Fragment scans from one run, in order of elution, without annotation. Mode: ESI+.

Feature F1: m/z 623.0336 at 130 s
strong (>30%): 477.988 540.004 558.018 623.031
medium (5-30%): 289.942 290.926 331.951 333.945 351.959 393.973 395.963 413.977 415.973 455.987 457.981 475.991 478.985 541.009

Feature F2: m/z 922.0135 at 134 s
strong (>30%): 922.016
weak (<5%): 156.079 329.188 338.098 481.081 487.103 565.929 584.715 677.970

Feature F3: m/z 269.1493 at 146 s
strong (>30%): 124.076 141.066 150.054 176.049 177.059 183.133 187.074 196.051 203.068 205.088 206.072 209.123 210.051 211.145 228.985 234.108 248.984 267.119

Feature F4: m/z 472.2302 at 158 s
strong (>30%): 184.071
medium (5-30%): 104.104 153.065 171.111 183.075 185.078 211.097 255.050 300.088 301.065 394.157 453.173
weak (<5%): 124.999 200.073 240.060 287.098 453.134 470.206

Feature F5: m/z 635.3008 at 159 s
strong (>30%): 184.073 187.103 201.085
medium (5-30%): 120.075 173.090 176.095 188.108 204.052 221.131 249.119 257.111 259.100 288.144 302.146 348.163 355.100 403.215 449.181

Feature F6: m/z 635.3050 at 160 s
strong (>30%): 120.078 187.105 201.085
medium (5-30%): 104.100 173.085 176.105 181.097 184.070 188.111 203.113 203.137 221.126 249.123 288.151 348.143 355.122 405.141 449.205

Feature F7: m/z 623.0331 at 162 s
strong (>30%): 477.992 540.005 558.020 623.032
medium (5-30%): 184.071 287.946 289.945 291.938 331.954 351.958 393.971 413.976 415.972 455.988 457.974 475.994 541.007 559.012

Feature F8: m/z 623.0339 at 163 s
strong (>30%): 477.987 540.005 558.016 623.033
medium (5-30%): 184.070 204.971 289.940 291.936 331.951 351.962 373.961 393.969 413.975 415.972 455.989 457.982 475.992 541.005

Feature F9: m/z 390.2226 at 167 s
strong (>30%): 130.082 242.080
medium (5-30%): 131.083 184.068 186.117 197.121 231.130 233.152 240.100 254.081 255.108 257.064 259.125 268.093 295.107 296.088 324.083 342.075

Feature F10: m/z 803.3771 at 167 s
strong (>30%): 201.123 213.083 284.122 347.123 401.204
medium (5-30%): 183.059 185.091 187.073 229.118 298.139 302.124 304.125 369.101 385.172 402.197 403.175 488.224 644.004

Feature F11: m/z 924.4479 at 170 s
strong (>30%): 316.131 563.249 922.017
medium (5-30%): 136.070 199.141 248.116 288.124 298.113 316.100 317.133 400.188 417.173 479.194 545.246 564.252 726.313 727.291 924.450

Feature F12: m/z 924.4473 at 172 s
strong (>30%): 316.126 417.175 563.248 922.014
medium (5-30%): 136.069 199.140 248.118 284.102 298.121 317.130 362.208 459.263 479.194 545.225 564.244 565.247 726.308 924.442

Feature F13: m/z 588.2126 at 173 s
strong (>30%): 184.088 185.095
medium (5-30%): 104.101 152.067 186.093 228.078 229.089 230.081 313.130 331.127 347.122 359.123 467.131
weak (<5%): 110.063 186.068 271.098 343.121 526.203

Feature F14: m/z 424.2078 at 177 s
strong (>30%): 184.071
medium (5-30%): 104.103 185.072 424.206
weak (<5%): 105.106 107.083 110.065 124.998 130.084 149.057 154.049 159.112 168.067 180.061 209.091 227.106 245.112 294.136

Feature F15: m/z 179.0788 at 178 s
strong (>30%): 106.057 134.056
medium (5-30%): 105.052 107.062 162.052
weak (<5%): 116.048 117.032 119.076 133.051 135.056 145.039 163.052

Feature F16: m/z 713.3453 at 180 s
strong (>30%): 184.070 187.067 244.091 315.130 325.140 454.187 455.198 525.231
medium (5-30%): 211.106 216.096 258.106 259.112 268.128 297.153 310.129 326.152 426.175 526.220

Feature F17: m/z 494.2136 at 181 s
strong (>30%): 184.072
medium (5-30%): 104.101 124.998 185.070 241.100 256.095 283.100
weak (<5%): 130.083 157.071 184.019 186.083 198.091 241.075 254.101 255.109 256.038 257.102 284.098

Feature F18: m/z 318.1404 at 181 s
strong (>30%): 213.101 226.074 227.114 240.087 241.094 255.112 256.094 283.108
medium (5-30%): 136.071 184.074 211.084 215.092 225.069 227.080 228.099 229.096 242.095 257.099

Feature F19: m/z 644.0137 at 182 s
strong (>30%): 184.072
medium (5-30%): 104.102 185.080 207.097 318.138 583.187 585.192 585.223 587.234 642.295 644.012
weak (<5%): 164.062 178.058 182.081 297.146 301.124 302.127 356.151

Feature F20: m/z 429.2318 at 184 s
strong (>30%): 184.070 215.137
medium (5-30%): 148.082 171.067 181.060 185.086 186.089 187.110 188.068 206.078 211.097 216.137 229.087 252.119 281.137 283.103 295.126 349.145

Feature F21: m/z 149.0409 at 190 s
strong (>30%): 115.001 133.010
medium (5-30%): 116.001 122.987 134.006 135.003 149.042
weak (<5%): 104.975 118.063 119.061 120.965 121.969 138.989

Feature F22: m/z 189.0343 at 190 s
strong (>30%): 169.031
medium (5-30%): 133.010 151.022 167.054 170.034
weak (<5%): 149.039 168.056 171.026

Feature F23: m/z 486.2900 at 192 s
strong (>30%): 185.165 187.107
medium (5-30%): 140.072 157.092 184.056 185.091 186.167 188.107 213.107 213.156 217.103 241.085 245.050 259.118 261.079 274.142 277.136 305.111

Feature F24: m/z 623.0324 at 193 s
strong (>30%): 184.071 477.986 540.006 558.017 623.032
medium (5-30%): 104.102 287.948 289.947 331.954 351.959 393.972 413.977 415.971 455.984 457.980 475.993 478.986 541.007

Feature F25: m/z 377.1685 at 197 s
strong (>30%): 239.081 243.073 257.091 267.079 285.081 303.093
medium (5-30%): 136.072 184.076 225.103 229.092 255.104 256.086 258.074 258.104 258.124 268.079 286.100 289.113

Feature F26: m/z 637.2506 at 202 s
strong (>30%): 120.075 173.091 184.071 187.105 201.086 283.106 301.116
medium (5-30%): 104.104 221.124 241.096 249.114 249.126 255.113 256.097 288.156 302.101 319.167 348.156

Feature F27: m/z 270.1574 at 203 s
strong (>30%): 270.158
medium (5-30%): 268.141
weak (<5%): 170.072 187.074 189.093 201.085 214.094 216.117 226.090 226.131 227.102 228.109 229.115 241.116 242.117 253.118 254.123 255.126

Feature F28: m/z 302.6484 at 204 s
strong (>30%): 129.097 240.134 241.095 243.110 256.094 257.125 258.111 285.121
medium (5-30%): 206.078 217.083 226.071 228.090 229.100 229.130 240.099 255.112 286.126 289.190

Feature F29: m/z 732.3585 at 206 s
strong (>30%): 169.094 187.106 255.110 298.135 301.116 445.210 528.239 546.255
medium (5-30%): 141.100 184.068 249.123 256.107 270.145 299.150 302.110 417.207 518.258 547.264

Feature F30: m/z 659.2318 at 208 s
strong (>30%): 184.070 323.098 341.110
medium (5-30%): 104.102 255.111 256.114 279.108 283.110 301.117 302.102 324.100 342.111 343.094 343.123 359.108 361.104 624.210
weak (<5%): 623.203

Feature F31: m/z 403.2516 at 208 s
strong (>30%): 128.102 132.096 145.093 173.091 173.126 183.110 203.134 255.113
medium (5-30%): 127.082 129.096 138.087 155.115 172.069 183.081 201.125 254.143 256.097 283.109

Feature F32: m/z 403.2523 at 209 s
strong (>30%): 132.097 145.094 173.092 173.124 183.110 203.136 255.110 256.100 283.100
medium (5-30%): 128.105 136.070 155.077 183.076 201.121 241.101 254.150 266.075 385.223

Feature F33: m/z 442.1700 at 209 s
strong (>30%): 185.071 213.064 250.089 268.107
medium (5-30%): 167.064 184.076 187.071 195.057 214.068 251.090 252.072 254.068 257.125 268.045 269.108 278.092 360.082 440.219

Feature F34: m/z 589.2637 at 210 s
strong (>30%): 156.071 184.071 587.243
medium (5-30%): 104.102 110.069 164.062 166.059 169.090 175.114 258.110 303.127 414.133 463.192 528.236 570.240 570.293 572.255 586.236

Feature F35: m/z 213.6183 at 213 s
strong (>30%): 110.066 130.082
medium (5-30%): 111.064 122.068 124.085 156.069 166.046 178.130
weak (<5%): 95.058 102.090 130.055 131.087 134.063 150.062 163.024 176.118 185.074 206.133

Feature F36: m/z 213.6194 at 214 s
strong (>30%): 110.066
medium (5-30%): 111.068 122.066 130.082 131.089 138.061 156.076 176.123 178.128 185.063
weak (<5%): 113.106 114.068 143.991 150.060 176.102 187.123 193.098 206.108

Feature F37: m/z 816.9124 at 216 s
strong (>30%): 478.261
medium (5-30%): 460.251 479.264 480.265 496.270 497.275 514.281 516.206 532.291
weak (<5%): 126.017 307.242 498.273 515.287 517.215 534.211 570.241

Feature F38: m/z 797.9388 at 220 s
strong (>30%): 478.261 479.265 496.271
medium (5-30%): 460.251 480.261 497.274 514.282 515.285 532.292
weak (<5%): 126.017 307.240 335.235 498.273 516.281 533.297

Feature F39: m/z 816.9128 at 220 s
strong (>30%): 478.260 479.264
medium (5-30%): 460.251 480.263 496.272 497.273 514.284 516.207 570.242
weak (<5%): 126.018 307.239 335.238 461.252 515.287 517.210 532.294 534.218 552.228

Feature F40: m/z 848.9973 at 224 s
strong (>30%): 103.119 478.258 479.267 480.275 496.270 514.283 634.410
medium (5-30%): 301.106 460.253 462.267 463.271 497.272 498.283 515.286 532.288 618.401 635.414 636.411

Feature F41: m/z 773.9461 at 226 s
strong (>30%): 480.276
medium (5-30%): 462.266 463.269 481.279 482.278 498.287 516.296
weak (<5%): 337.250 464.268 499.291 517.297

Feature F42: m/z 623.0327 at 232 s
strong (>30%): 477.989 540.007 558.016 623.032
medium (5-30%): 289.945 331.951 351.959 393.971 395.959 413.973 415.974 455.984 457.983 475.993 541.003
weak (<5%): 287.945 353.953 373.961

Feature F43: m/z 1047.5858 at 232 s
strong (>30%): 462.265 478.259 480.276
medium (5-30%): 337.250 463.269 479.265 481.279 482.278 496.269 497.270 498.287 499.291 514.281 516.302 520.271 532.293 538.279 539.284

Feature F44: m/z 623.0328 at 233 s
strong (>30%): 477.988 540.005 558.017 623.031
medium (5-30%): 125.987 289.940 290.927 331.952 351.961 353.953 393.971 413.978 415.972 455.988 457.981 475.994 541.007
weak (<5%): 478.988

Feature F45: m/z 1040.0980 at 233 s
strong (>30%): 480.276 481.278 498.286 516.298 538.279
medium (5-30%): 462.265 463.269 478.262 482.279 496.266 499.289 500.291 514.284 517.303 532.293 539.279 1031.597 1032.601

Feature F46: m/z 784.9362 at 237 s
strong (>30%): 462.267 480.277 481.280 538.282
medium (5-30%): 337.254 463.272 478.261 479.260 480.170 482.278 496.267 498.291 502.255 516.299 520.269 521.272 539.281 540.288

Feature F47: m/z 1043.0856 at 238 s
strong (>30%): 480.277 498.286 516.296 538.280
medium (5-30%): 462.268 463.270 478.260 481.281 482.277 496.273 499.291 514.276 517.299 532.291 539.283 540.280 1031.596 1032.601

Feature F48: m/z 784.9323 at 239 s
strong (>30%): 462.266 480.277 481.279 538.279
medium (5-30%): 337.250 463.263 478.256 482.280 498.284 499.289 502.257 516.299 520.272 521.274 539.279 540.283
weak (<5%): 464.267 496.271

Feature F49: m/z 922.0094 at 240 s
strong (>30%): 922.014
medium (5-30%): 462.261 480.276 789.990
weak (<5%): 173.085 209.132 214.116 267.140 299.196 337.244 391.174 405.238 463.263 464.276 481.286 498.284 668.893 906.189

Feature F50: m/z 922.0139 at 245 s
strong (>30%): 922.018
medium (5-30%): 480.276
weak (<5%): 170.059 183.114 187.144 201.076 319.186 337.249 389.206 404.209 409.217 462.249 481.273 482.292 498.282 677.930 789.959 790.004

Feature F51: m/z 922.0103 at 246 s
strong (>30%): 922.012
medium (5-30%): 462.258 480.279
weak (<5%): 175.148 255.089 255.187 337.253 338.256 342.222 370.174 462.201 463.248 463.283 481.283 498.286 516.299 677.977 789.998

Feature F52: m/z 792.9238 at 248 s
strong (>30%): 480.275
medium (5-30%): 309.255 337.252 462.264 463.269 481.282 482.273 498.287 499.294 500.214 538.286
weak (<5%): 126.021 481.202 502.253 516.297 518.211 520.277 554.230

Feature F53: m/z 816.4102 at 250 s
strong (>30%): 255.112 301.116
medium (5-30%): 256.113 283.105 302.121
weak (<5%): 257.125

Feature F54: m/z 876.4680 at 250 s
strong (>30%): 283.106 301.116
medium (5-30%): 284.110 302.120
weak (<5%): 241.096 255.112 303.119 480.279

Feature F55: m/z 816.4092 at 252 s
strong (>30%): 255.113 301.115
medium (5-30%): 256.121 283.113 302.119 462.271 480.280
weak (<5%): 184.069 187.108 197.095 228.126 257.131 284.103 302.176 303.132 323.236 340.260 394.259

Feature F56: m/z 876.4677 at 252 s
strong (>30%): 283.108 301.116
medium (5-30%): 241.095 284.106 302.122 462.264 480.276
weak (<5%): 229.096 255.110 283.062 285.110 287.127 303.122 309.258 315.124 337.247 481.277 482.270

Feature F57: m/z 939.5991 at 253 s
strong (>30%): 370.273 388.282 462.266 480.272 481.280
medium (5-30%): 337.240 371.273 389.285 424.300 463.272 482.275 498.286 499.291 516.299
weak (<5%): 325.252 370.174 406.284 464.275

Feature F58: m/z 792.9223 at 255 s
strong (>30%): 480.275
medium (5-30%): 337.252 462.268 463.271 481.277 482.280 498.280 516.295 520.278 538.283 539.284
weak (<5%): 262.075 502.257 518.219 521.273 540.280 554.229 554.274

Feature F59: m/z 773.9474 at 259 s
strong (>30%): 480.276
medium (5-30%): 462.266 481.280 482.276 498.287 516.298
weak (<5%): 337.252 463.270 499.291

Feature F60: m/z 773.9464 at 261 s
strong (>30%): 480.277
medium (5-30%): 462.266 481.280 482.279 498.288 516.300
weak (<5%): 337.253 463.270 499.290

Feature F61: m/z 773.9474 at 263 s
strong (>30%): 480.276 481.280
medium (5-30%): 462.266 482.278 498.288
weak (<5%): 337.252 463.272 499.293 516.298

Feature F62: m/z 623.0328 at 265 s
strong (>30%): 477.988 540.005 623.033
medium (5-30%): 184.072 289.942 291.941 331.953 351.958 353.957 393.971 413.975 415.972 455.987 457.981 475.995 541.013 558.015
weak (<5%): 478.980

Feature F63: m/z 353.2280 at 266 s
strong (>30%): 353.231
medium (5-30%): 107.078 131.081 143.084 145.093 149.132 155.084 157.099 159.079 159.114 161.097 167.078 171.113 184.069 197.129 213.160 235.104 287.200

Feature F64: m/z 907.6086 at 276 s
strong (>30%): 354.277 372.288 408.309 464.281
medium (5-30%): 337.251 338.256 355.280 373.291 390.298 409.311 465.284 482.291
weak (<5%): 319.240 356.286 374.295 391.302 466.284 478.259

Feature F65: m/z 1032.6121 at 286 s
strong (>30%): 464.282
medium (5-30%): 399.326 417.337 465.284 466.287 482.293 483.296 500.301 501.303
weak (<5%): 339.265 400.325 418.338 475.338 480.279 484.291 497.294 498.297 502.298

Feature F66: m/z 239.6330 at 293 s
strong (>30%): 126.018 133.100
medium (5-30%): 95.080 105.064 108.003 109.097 145.098 149.094 157.092 161.129 163.112 173.096 173.134 175.107 175.141 185.129 199.147 213.161

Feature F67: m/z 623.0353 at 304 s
strong (>30%): 477.986 540.006 558.018 623.033
medium (5-30%): 104.103 287.944 289.941 331.949 351.958 393.967 413.974 415.968 455.985 457.981 475.997 541.011 563.235 564.238

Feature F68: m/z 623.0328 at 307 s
strong (>30%): 477.986 540.007 558.014 623.033
medium (5-30%): 184.070 289.941 291.935 331.952 351.954 393.971 413.976 415.970 455.990 457.986 475.992 541.011 563.232
weak (<5%): 478.993

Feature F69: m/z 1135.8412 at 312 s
strong (>30%): 343.261
medium (5-30%): 325.250 344.264 361.272
weak (<5%): 326.254 345.268 362.276 380.277

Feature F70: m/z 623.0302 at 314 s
strong (>30%): 184.072 477.989 540.005 558.015 623.033
medium (5-30%): 104.100 289.943 331.954 351.960 353.956 393.965 413.978 415.971 455.993 457.984 475.990 478.979 541.012

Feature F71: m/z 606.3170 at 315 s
strong (>30%): 423.249 547.243
medium (5-30%): 104.103 146.977 184.072 294.280 312.288 357.070 425.263 548.251 549.255 606.309
weak (<5%): 185.074 203.055 358.082 424.260 547.140 548.156

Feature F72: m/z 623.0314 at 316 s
strong (>30%): 184.070 477.990 540.008 623.032
medium (5-30%): 269.931 289.940 294.277 331.950 351.961 393.971 413.975 415.969 455.987 457.986 475.992 541.007 558.019 621.422

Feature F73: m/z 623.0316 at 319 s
strong (>30%): 184.070 477.989 540.005 558.017 623.031
medium (5-30%): 104.102 289.940 331.954 351.963 352.939 353.958 393.970 413.981 415.971 455.985 475.996 478.994 541.017

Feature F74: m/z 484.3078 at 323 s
strong (>30%): 126.019 177.124 184.072 208.062 323.271 341.283 466.289
medium (5-30%): 121.098 135.112 149.130 163.145 177.159 189.163 201.163 203.178 215.177 245.184 467.306

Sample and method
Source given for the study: animalia
Acquired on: maXis
Preparation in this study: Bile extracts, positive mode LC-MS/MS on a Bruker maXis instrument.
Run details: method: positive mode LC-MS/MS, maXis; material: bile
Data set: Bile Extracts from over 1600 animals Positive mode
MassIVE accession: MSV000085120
